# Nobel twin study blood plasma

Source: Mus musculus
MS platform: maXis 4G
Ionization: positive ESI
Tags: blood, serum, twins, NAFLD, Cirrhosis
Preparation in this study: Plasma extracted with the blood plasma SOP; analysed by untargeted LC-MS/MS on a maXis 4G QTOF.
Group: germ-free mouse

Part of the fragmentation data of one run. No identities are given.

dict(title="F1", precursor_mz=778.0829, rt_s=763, mz=[776.556, 736.031, 693.988, 561.976, 297.935, 297.083, 267.002, 248.912, 244.926, 223.063, 199.058, 185.011, 184.074, 181.084, 177.111, 124.076, 122.095, 97.101], intensity=[42, 105, 516, 65, 52, 42, 42, 58, 65, 52, 46, 46, 999, 45, 65, 40, 46, 57])

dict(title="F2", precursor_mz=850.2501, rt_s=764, mz=[807.995, 447.119, 446.118, 445.123, 373.091, 372.102, 371.102, 359.027, 356.069, 355.070, 299.065, 297.083, 286.013, 285.010, 281.050, 266.999, 225.042, 223.064], intensity=[652, 140, 164, 528, 144, 356, 882, 336, 278, 999, 588, 167, 185, 553, 350, 219, 273, 258])

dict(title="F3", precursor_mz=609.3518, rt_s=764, mz=[609.353, 607.377, 607.324, 606.396, 603.264, 568.292, 371.103, 361.174, 357.071, 324.286, 310.307, 271.147, 199.095, 184.070, 148.084, 100.045, 98.043, 87.046], intensity=[999, 37, 49, 22, 21, 23, 35, 23, 29, 24, 24, 23, 24, 57, 29, 21, 26, 27])

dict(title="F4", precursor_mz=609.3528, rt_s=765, mz=[609.355, 607.404, 607.323, 559.074, 517.259, 497.246, 485.959, 355.073, 354.818, 287.206, 253.104, 243.185, 199.061, 177.128, 166.057, 165.090, 115.075, 101.095], intensity=[999, 17, 20, 20, 19, 22, 22, 23, 17, 17, 24, 20, 21, 36, 17, 16, 20, 17])

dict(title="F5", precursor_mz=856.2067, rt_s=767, mz=[856.208, 854.558, 447.124, 374.104, 373.096, 372.103, 371.106, 359.024, 357.071, 356.068, 355.073, 300.064, 299.071, 287.012, 281.057, 227.035, 225.043, 184.074], intensity=[999, 105, 59, 51, 73, 75, 85, 81, 74, 91, 99, 77, 77, 62, 63, 57, 77, 368])

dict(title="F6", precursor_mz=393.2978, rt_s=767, mz=[393.296, 391.236, 391.163, 354.366, 351.743, 305.136, 301.063, 299.069, 286.181, 283.033, 239.068, 225.072, 225.041, 195.105, 123.082, 119.089, 113.060, 80.952], intensity=[999, 191, 248, 154, 139, 104, 97, 89, 97, 89, 131, 109, 97, 89, 181, 89, 92, 99])

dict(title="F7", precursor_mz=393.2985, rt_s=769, mz=[393.297, 391.243, 391.207, 391.147, 370.950, 279.100, 277.088, 274.949, 226.072, 223.076, 195.100, 193.199, 184.072, 183.028, 175.009, 166.096, 125.094, 76.076], intensity=[999, 90, 71, 75, 65, 66, 69, 74, 59, 71, 66, 66, 95, 77, 72, 68, 56, 56])

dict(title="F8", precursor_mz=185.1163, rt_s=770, mz=[185.116, 179.982, 163.970, 161.972, 149.097, 145.952, 143.959, 140.993, 133.976, 117.980, 116.973, 115.966, 114.957, 109.099, 99.972, 93.074, 83.087, 75.950], intensity=[999, 191, 227, 851, 99, 123, 474, 99, 101, 155, 260, 581, 361, 85, 90, 85, 135, 110])

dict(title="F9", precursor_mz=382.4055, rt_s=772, mz=[382.404, 363.328, 349.215, 340.358, 338.333, 326.180, 293.130, 291.166, 280.016, 251.094, 239.086, 237.114, 139.113, 137.055, 133.104, 132.961, 113.072, 92.063], intensity=[999, 80, 64, 175, 64, 65, 70, 64, 86, 64, 73, 67, 78, 70, 65, 72, 83, 64])

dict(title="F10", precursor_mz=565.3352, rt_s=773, mz=[565.336, 563.490, 447.107, 395.208, 328.341, 327.334, 312.325, 311.313, 310.312, 309.328, 300.313, 299.304, 287.105, 283.286, 282.279, 281.300, 190.901, 150.061], intensity=[999, 40, 26, 28, 47, 74, 51, 155, 433, 67, 31, 42, 33, 56, 394, 91, 32, 33])

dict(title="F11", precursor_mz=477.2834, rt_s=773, mz=[477.282, 475.400, 475.299, 474.249, 467.268, 419.234, 376.874, 340.305, 309.166, 282.279, 251.052, 239.114, 183.101, 152.069, 151.112, 133.087, 121.016, 81.032], intensity=[999, 135, 54, 42, 42, 97, 46, 45, 40, 40, 49, 54, 48, 45, 40, 41, 123, 39])

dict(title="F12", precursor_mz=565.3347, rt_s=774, mz=[565.335, 563.361, 328.345, 327.334, 311.313, 310.310, 309.328, 299.306, 283.286, 282.279, 281.293, 271.140, 214.081, 213.113, 202.138, 183.097, 137.058, 123.116], intensity=[999, 33, 35, 79, 121, 444, 168, 88, 62, 318, 129, 26, 26, 24, 29, 23, 23, 30])

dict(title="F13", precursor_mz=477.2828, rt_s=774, mz=[477.283, 475.400, 475.375, 475.305, 468.033, 440.032, 365.164, 306.932, 271.120, 267.121, 261.012, 253.041, 243.248, 222.090, 213.037, 153.001, 139.009, 121.015], intensity=[999, 87, 97, 84, 66, 87, 67, 67, 94, 76, 76, 72, 66, 83, 66, 103, 112, 69])

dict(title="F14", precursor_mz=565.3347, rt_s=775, mz=[565.336, 563.461, 562.408, 477.306, 327.339, 311.313, 310.311, 309.327, 300.314, 299.312, 283.281, 282.281, 281.296, 281.111, 155.068, 149.932, 133.022, 101.110], intensity=[999, 33, 43, 27, 41, 89, 389, 115, 32, 34, 42, 390, 53, 38, 33, 26, 26, 26])

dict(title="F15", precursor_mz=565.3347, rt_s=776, mz=[565.335, 563.428, 563.365, 563.315, 562.432, 562.381, 548.505, 327.335, 310.310, 309.328, 309.130, 299.302, 283.278, 283.117, 282.278, 281.295, 265.178, 215.018], intensity=[999, 33, 33, 37, 66, 28, 35, 66, 393, 67, 47, 77, 61, 35, 334, 51, 33, 37])

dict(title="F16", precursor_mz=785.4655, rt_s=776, mz=[785.460, 783.653, 783.575, 783.187, 783.122, 782.567, 782.514, 782.191, 781.851, 768.783, 763.538, 535.260, 445.022, 337.233, 271.156, 184.072, 137.066, 121.096], intensity=[999, 116, 182, 320, 90, 210, 94, 411, 82, 96, 79, 103, 85, 119, 79, 865, 76, 74])

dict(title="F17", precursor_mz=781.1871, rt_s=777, mz=[781.190, 779.553, 778.543, 693.996, 446.128, 374.108, 373.096, 372.106, 371.106, 357.075, 356.072, 355.069, 299.061, 285.016, 225.043, 224.067, 223.068, 184.073], intensity=[999, 119, 155, 119, 58, 50, 93, 80, 93, 47, 77, 60, 93, 53, 52, 79, 58, 534])

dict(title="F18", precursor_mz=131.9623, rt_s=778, mz=[131.963, 126.970, 121.966, 120.027, 117.960, 116.973, 115.966, 110.016, 109.019, 107.012, 106.015, 103.956, 98.006, 97.011, 90.000, 89.005, 88.005, 79.001], intensity=[230, 33, 999, 31, 27, 46, 45, 25, 90, 30, 105, 154, 110, 126, 40, 131, 80, 36])

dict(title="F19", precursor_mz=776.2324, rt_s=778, mz=[693.987, 445.120, 429.093, 373.096, 372.101, 371.102, 359.028, 356.070, 355.071, 300.063, 299.062, 297.084, 285.009, 281.052, 266.999, 225.044, 223.064, 184.074], intensity=[291, 588, 229, 376, 503, 999, 372, 331, 865, 181, 804, 175, 282, 283, 219, 421, 561, 413])

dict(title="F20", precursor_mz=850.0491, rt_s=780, mz=[847.661, 810.023, 809.025, 807.995, 763.793, 760.071, 655.959, 431.942, 371.094, 299.918, 296.985, 248.913, 246.933, 245.936, 239.123, 212.917, 185.074, 184.073], intensity=[104, 159, 190, 999, 153, 108, 106, 104, 102, 133, 98, 98, 106, 126, 128, 96, 124, 740])

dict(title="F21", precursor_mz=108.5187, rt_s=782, mz=[98.003, 97.949, 97.010, 96.014, 83.060, 80.939], intensity=[378, 126, 999, 436, 311, 159])

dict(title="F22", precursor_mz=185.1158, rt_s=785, mz=[185.117, 179.981, 161.972, 150.958, 145.957, 143.960, 141.094, 140.995, 138.961, 133.973, 132.967, 129.973, 126.966, 118.969, 117.981, 116.973, 115.964, 114.959], intensity=[999, 176, 737, 105, 182, 651, 111, 91, 102, 135, 230, 85, 89, 155, 414, 369, 590, 466])

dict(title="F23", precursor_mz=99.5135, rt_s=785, mz=[98.008, 97.956, 97.130, 97.011, 93.002, 91.010, 89.003, 88.081, 88.006, 80.996, 80.003, 79.000], intensity=[519, 34, 44, 930, 70, 49, 306, 37, 999, 34, 26, 125])

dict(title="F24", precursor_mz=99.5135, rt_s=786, mz=[98.008, 97.073, 97.011, 89.002, 88.006, 80.994, 79.999, 79.000], intensity=[607, 23, 999, 238, 680, 31, 38, 245])

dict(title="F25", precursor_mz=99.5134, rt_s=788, mz=[98.009, 97.011, 93.004, 89.002, 88.005, 84.024, 83.998, 80.114, 79.000], intensity=[317, 999, 63, 264, 630, 22, 41, 25, 172])

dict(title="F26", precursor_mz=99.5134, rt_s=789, mz=[98.008, 97.010, 89.002, 88.005, 79.998, 79.002], intensity=[410, 999, 152, 599, 67, 96])

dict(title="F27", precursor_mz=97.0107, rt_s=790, mz=[97.011, 94.011, 88.005, 79.000], intensity=[999, 35, 580, 145])

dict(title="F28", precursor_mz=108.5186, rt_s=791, mz=[106.016, 101.013, 98.951, 98.014, 97.116, 97.010, 96.007, 94.960, 90.000, 89.005, 88.006, 83.998, 82.950, 80.939, 78.000], intensity=[126, 73, 67, 999, 81, 419, 42, 33, 59, 184, 530, 208, 36, 66, 55])

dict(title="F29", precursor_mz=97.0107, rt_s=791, mz=[97.011, 94.014, 88.005, 85.007], intensity=[999, 109, 638, 120])

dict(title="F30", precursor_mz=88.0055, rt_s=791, mz=[88.009, 85.008, 79.999], intensity=[999, 894, 749])

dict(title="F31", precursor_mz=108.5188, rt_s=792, mz=[107.018, 106.016, 105.019, 103.953, 102.954, 100.016, 99.008, 98.059, 98.015, 97.010, 95.015, 91.002, 89.003, 88.005, 87.005, 86.931, 83.000, 78.999], intensity=[325, 99, 43, 36, 57, 60, 31, 43, 999, 593, 41, 57, 109, 218, 61, 44, 50, 87])

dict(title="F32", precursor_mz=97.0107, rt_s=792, mz=[97.011, 95.012, 94.013, 93.002, 92.955, 92.937, 89.006, 88.043, 88.005, 85.007, 79.000, 74.988], intensity=[822, 104, 79, 98, 119, 79, 72, 79, 999, 77, 168, 23])

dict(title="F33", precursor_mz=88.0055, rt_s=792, mz=[88.005, 84.006, 79.999, 79.002], intensity=[999, 716, 477, 731])

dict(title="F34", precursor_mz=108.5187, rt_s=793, mz=[107.019, 106.015, 98.092, 98.015, 97.922, 97.011, 94.012, 88.007, 87.942, 80.942, 74.998], intensity=[236, 266, 30, 999, 43, 280, 86, 217, 22, 66, 42])

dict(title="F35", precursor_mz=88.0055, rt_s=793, mz=[88.005, 80.946, 78.999, 76.001], intensity=[999, 204, 227, 318])

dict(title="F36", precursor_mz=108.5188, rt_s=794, mz=[106.997, 106.016, 105.015, 98.962, 98.015, 97.970, 97.010, 94.006, 89.009, 88.006, 85.009, 83.999, 79.001], intensity=[32, 94, 36, 38, 999, 28, 219, 35, 63, 118, 32, 33, 65])

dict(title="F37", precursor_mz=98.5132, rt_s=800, mz=[97.010, 96.010, 95.009, 92.947, 89.951, 88.006, 87.006, 83.999, 82.998, 80.059, 78.000, 77.881], intensity=[872, 489, 83, 33, 41, 336, 999, 154, 50, 34, 212, 34])

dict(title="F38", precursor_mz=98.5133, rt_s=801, mz=[97.010, 96.011, 92.949, 89.006, 88.006, 87.005, 86.007, 83.999, 82.997, 78.999], intensity=[565, 517, 30, 57, 298, 999, 31, 57, 38, 107])

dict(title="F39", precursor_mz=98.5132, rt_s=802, mz=[97.010, 96.010, 95.013, 92.001, 88.025, 88.005, 87.005, 86.006, 84.945, 82.997, 81.960, 79.019, 79.000, 78.000], intensity=[449, 999, 25, 22, 62, 362, 950, 26, 24, 57, 54, 28, 185, 273])

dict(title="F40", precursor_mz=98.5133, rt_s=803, mz=[97.011, 96.011, 95.014, 90.949, 88.024, 88.005, 87.005, 86.008, 84.959, 82.998, 79.996, 78.001], intensity=[334, 737, 28, 46, 45, 132, 999, 50, 25, 31, 32, 137])

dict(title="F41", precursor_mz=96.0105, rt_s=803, mz=[96.013, 94.013, 93.110, 93.000, 90.952, 87.005, 85.010, 84.044, 82.998, 82.049, 81.036, 74.987], intensity=[206, 107, 118, 999, 217, 335, 125, 184, 151, 125, 184, 111])

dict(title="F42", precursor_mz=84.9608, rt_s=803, mz=[84.961, 81.979], intensity=[999, 78])

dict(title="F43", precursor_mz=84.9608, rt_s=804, mz=[85.008, 84.961, 84.015], intensity=[83, 999, 293])

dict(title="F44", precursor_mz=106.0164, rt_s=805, mz=[103.019, 98.974, 97.952, 93.021, 88.932, 87.007, 85.963, 84.018, 82.980, 77.943], intensity=[150, 81, 64, 999, 107, 104, 107, 289, 55, 87])

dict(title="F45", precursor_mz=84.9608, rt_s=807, mz=[84.961, 82.476, 82.007], intensity=[999, 47, 69])

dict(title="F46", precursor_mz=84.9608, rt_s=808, mz=[84.961, 83.014], intensity=[999, 50])

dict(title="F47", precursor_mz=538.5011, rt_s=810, mz=[519.497, 517.014, 507.991, 507.495, 498.685, 498.489, 469.745, 433.941, 425.970, 396.968, 377.839, 351.364, 342.918, 342.744, 333.215, 195.036, 166.028, 150.967], intensity=[155, 135, 100, 999, 98, 641, 96, 126, 100, 102, 98, 122, 264, 100, 146, 105, 142, 116])

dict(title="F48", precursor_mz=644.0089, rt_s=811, mz=[644.015, 599.864, 588.192, 576.776, 552.162, 551.060, 549.370, 515.919, 489.282, 486.237, 363.733, 310.968, 290.287, 275.966, 227.925, 173.997, 158.931, 80.055], intensity=[999, 129, 134, 123, 155, 134, 120, 137, 126, 129, 126, 149, 169, 126, 143, 126, 123, 120])

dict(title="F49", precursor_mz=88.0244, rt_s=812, mz=[86.058, 86.008, 85.007, 82.999, 81.938, 77.999, 77.002], intensity=[109, 999, 139, 280, 130, 599, 181])

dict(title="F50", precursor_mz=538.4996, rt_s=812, mz=[519.005, 507.501, 498.995, 498.492, 490.032, 479.775, 462.301, 462.013, 454.930, 435.804, 404.489, 395.482, 360.251, 328.927, 256.967, 250.944, 233.931, 229.927], intensity=[135, 729, 144, 999, 129, 102, 107, 100, 150, 100, 92, 179, 96, 113, 94, 111, 92, 94])

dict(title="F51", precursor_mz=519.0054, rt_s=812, mz=[507.497, 498.499, 461.330, 451.520, 442.481, 428.373, 427.251, 412.433, 409.109, 393.317, 373.780, 366.685, 339.853, 336.885, 310.850, 199.957, 158.931, 95.011], intensity=[999, 481, 184, 196, 351, 249, 179, 228, 216, 204, 184, 200, 184, 224, 188, 196, 179, 188])

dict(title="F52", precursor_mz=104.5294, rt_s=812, mz=[101.041, 99.026, 97.994, 97.011, 94.012, 93.020, 91.008, 90.020, 88.002, 81.015], intensity=[124, 310, 85, 57, 121, 119, 52, 999, 85, 364])

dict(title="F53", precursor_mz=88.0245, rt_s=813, mz=[86.008, 85.007, 82.998, 82.003, 81.938, 81.017, 79.998, 79.022, 78.002, 77.005], intensity=[999, 227, 222, 125, 62, 100, 108, 38, 333, 217])

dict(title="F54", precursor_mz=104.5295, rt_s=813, mz=[99.027, 98.016, 97.026, 90.021, 89.023, 88.024, 85.964, 81.015], intensity=[83, 98, 76, 999, 72, 61, 56, 217])

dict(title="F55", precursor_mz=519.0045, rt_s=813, mz=[516.495, 507.498, 498.992, 498.495, 477.783, 463.784, 460.893, 451.505, 451.474, 447.280, 416.285, 395.992, 352.935, 346.239, 331.121, 314.814, 234.865, 82.032], intensity=[97, 999, 90, 590, 75, 87, 92, 115, 75, 79, 97, 82, 80, 79, 85, 87, 74, 84])

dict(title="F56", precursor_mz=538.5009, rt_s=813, mz=[516.498, 509.997, 507.997, 507.501, 498.693, 498.493, 492.651, 479.922, 451.494, 443.172, 393.949, 321.928, 318.947, 312.890, 251.965, 189.046, 168.946, 144.892], intensity=[160, 125, 146, 999, 123, 948, 178, 106, 187, 113, 113, 134, 109, 106, 134, 130, 125, 109])

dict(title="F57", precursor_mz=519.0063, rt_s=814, mz=[507.500, 498.493, 490.479, 480.278, 464.864, 463.476, 453.933, 451.491, 448.833, 448.781, 441.476, 434.208, 433.345, 401.736, 372.323, 299.904, 210.004, 204.770], intensity=[584, 999, 133, 136, 178, 133, 185, 143, 136, 146, 149, 214, 140, 182, 165, 156, 143, 149])

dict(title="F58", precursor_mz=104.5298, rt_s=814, mz=[99.025, 93.024, 93.000, 92.000, 90.020, 84.961, 81.014], intensity=[385, 93, 64, 88, 999, 58, 388])

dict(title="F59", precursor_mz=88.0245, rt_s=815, mz=[88.022, 86.006, 85.018, 84.016, 82.998, 77.999, 75.944], intensity=[100, 999, 130, 76, 229, 945, 103])

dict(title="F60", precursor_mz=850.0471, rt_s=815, mz=[850.036, 810.020, 809.002, 808.004, 807.872, 740.885, 698.234, 655.989, 617.822, 616.423, 583.970, 543.955, 539.000, 451.952, 299.927, 255.941, 248.914, 232.927], intensity=[179, 58, 190, 999, 54, 46, 42, 64, 79, 42, 45, 50, 52, 153, 68, 42, 42, 48])

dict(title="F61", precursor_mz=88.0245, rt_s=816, mz=[86.007, 85.009, 82.997, 81.998, 79.020, 78.000, 77.003], intensity=[999, 152, 148, 89, 102, 515, 150])

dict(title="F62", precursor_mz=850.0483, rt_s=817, mz=[850.051, 809.003, 807.999, 764.727, 757.129, 735.235, 703.624, 701.229, 689.148, 675.989, 663.570, 618.798, 574.188, 319.932, 254.971, 227.918, 226.914, 140.919], intensity=[211, 225, 999, 50, 34, 38, 50, 36, 39, 54, 46, 46, 44, 47, 40, 57, 39, 62])

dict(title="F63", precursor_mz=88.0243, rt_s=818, mz=[88.024, 86.007, 85.010, 81.939, 78.000], intensity=[154, 999, 344, 324, 801])

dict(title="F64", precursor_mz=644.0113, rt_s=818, mz=[644.011, 583.246, 569.054, 560.904, 557.282, 544.785, 535.422, 517.758, 508.755, 508.109, 502.363, 499.770, 496.800, 428.726, 325.787, 305.857, 301.039, 293.947], intensity=[999, 145, 133, 133, 136, 151, 197, 148, 139, 142, 176, 136, 133, 164, 142, 145, 130, 142])

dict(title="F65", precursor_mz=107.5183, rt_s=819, mz=[105.030, 102.029, 100.995, 99.869, 96.059, 96.009, 95.013, 93.021, 92.021, 90.023, 89.060, 88.955, 88.923, 87.006, 86.008, 84.017, 79.940, 75.012], intensity=[28, 39, 23, 26, 31, 44, 78, 999, 79, 38, 46, 52, 30, 125, 182, 208, 30, 155])

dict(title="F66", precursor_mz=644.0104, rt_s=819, mz=[644.006, 568.028, 545.668, 540.438, 537.464, 528.197, 522.563, 518.909, 498.810, 485.180, 458.650, 449.767, 436.288, 285.815, 276.952, 200.034, 175.042, 160.058], intensity=[999, 184, 180, 200, 168, 168, 168, 164, 184, 168, 168, 160, 164, 204, 156, 160, 192, 160])

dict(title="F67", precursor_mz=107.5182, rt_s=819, mz=[102.025, 97.030, 96.011, 95.013, 93.021, 90.902, 87.006, 86.008, 84.017, 82.980, 78.000, 77.002, 75.012], intensity=[76, 71, 130, 74, 999, 36, 47, 400, 358, 103, 63, 116, 364])

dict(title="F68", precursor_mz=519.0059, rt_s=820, mz=[508.010, 507.492, 499.503, 498.998, 498.492, 484.283, 467.872, 467.263, 454.956, 447.802, 433.936, 374.795, 319.936, 290.850, 289.822, 248.866, 215.848, 206.893], intensity=[237, 999, 208, 368, 518, 175, 230, 208, 171, 171, 186, 230, 175, 204, 211, 164, 168, 197])

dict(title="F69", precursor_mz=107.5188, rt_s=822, mz=[105.031, 98.974, 96.023, 95.032, 95.008, 93.022, 90.900, 88.115, 87.006, 86.007, 84.016, 82.979], intensity=[57, 34, 62, 72, 54, 999, 66, 28, 89, 85, 379, 143])

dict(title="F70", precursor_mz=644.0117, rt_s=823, mz=[644.010, 633.618, 580.352, 574.216, 561.323, 552.871, 548.348, 548.228, 544.789, 538.757, 524.883, 485.802, 481.681, 472.266, 440.062, 374.192, 366.888, 152.043], intensity=[999, 193, 149, 145, 141, 145, 152, 160, 152, 178, 167, 152, 137, 219, 193, 167, 197, 193])

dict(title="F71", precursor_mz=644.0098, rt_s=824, mz=[644.012, 565.193, 558.266, 548.260, 541.213, 538.725, 502.917, 491.803, 449.325, 443.319, 433.249, 405.871, 349.409, 318.388, 318.140, 283.028, 232.926, 80.948], intensity=[999, 194, 186, 239, 157, 183, 160, 168, 164, 153, 179, 149, 157, 149, 153, 179, 149, 171])

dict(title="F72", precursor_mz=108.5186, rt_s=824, mz=[105.032, 105.015, 104.034, 99.947, 99.015, 98.014, 97.931, 96.011, 95.013, 94.019, 93.020, 87.005, 86.008, 84.016, 83.000, 78.001], intensity=[50, 56, 25, 30, 35, 107, 39, 657, 257, 24, 34, 999, 265, 37, 66, 153])

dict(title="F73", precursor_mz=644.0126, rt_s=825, mz=[644.012, 580.402, 574.693, 554.694, 554.307, 533.790, 520.170, 518.254, 465.491, 454.706, 401.147, 397.836, 351.320, 275.100, 274.849, 267.279, 210.940, 195.120], intensity=[999, 71, 90, 94, 73, 95, 78, 87, 76, 80, 94, 82, 83, 88, 75, 71, 75, 106])

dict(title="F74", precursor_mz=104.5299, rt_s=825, mz=[99.026, 93.022, 90.983, 90.021, 82.017, 81.018], intensity=[421, 113, 145, 999, 45, 83])
